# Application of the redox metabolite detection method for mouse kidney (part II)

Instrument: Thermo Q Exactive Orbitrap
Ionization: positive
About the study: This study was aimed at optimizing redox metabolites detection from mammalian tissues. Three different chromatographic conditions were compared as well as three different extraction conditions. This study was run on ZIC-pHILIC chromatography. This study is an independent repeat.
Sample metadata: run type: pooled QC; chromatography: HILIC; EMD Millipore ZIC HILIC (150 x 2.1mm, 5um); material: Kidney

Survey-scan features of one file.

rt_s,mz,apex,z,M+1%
110,772.584,4.1e5,1,60
110,716.522,4.0e5,1,58
110,538.163,3.8e5,-,-
110,90.066,3.8e5,-,-
110,90.956,3.7e5,-,-
110,752.558,3.6e5,1,53
111,792.590,1.0e8,1,51
111,830.569,6.3e6,1,54
111,780.554,5.1e6,1,46
111,86.950,1.3e6,1,8
111,536.165,1.1e6,3,58
111,730.539,6.1e5,-,-
111,87.176,4.3e5,-,-
111,782.644,3.7e5,-,-
113,778.538,5.7e5,1,48
113,537.166,4.8e5,-,-
114,782.570,4.8e7,1,48
114,758.570,4.1e7,1,45
114,760.584,2.4e7,1,45
114,734.569,2.0e7,1,45
114,786.601,1.2e7,1,44
114,811.604,7.5e6,1,39
114,764.558,6.6e6,1,51
114,790.574,6.1e6,-,-
114,732.554,4.3e6,1,45
114,768.589,3.8e6,1,50
114,766.573,3.0e6,1,45
114,756.554,2.8e6,1,45
114,88.064,2.8e6,-,-
114,746.605,2.1e6,1,46
114,744.590,2.0e6,1,51
114,86.952,1.5e6,-,-
114,84.285,1.3e6,-,-
114,706.538,1.2e6,1,43
114,84.283,1.1e6,-,-
114,828.552,1.0e6,-,-
114,87.063,7.3e5,-,-
114,718.574,7.0e5,1,43
114,742.574,6.9e5,1,40
114,792.666,6.9e5,-,-
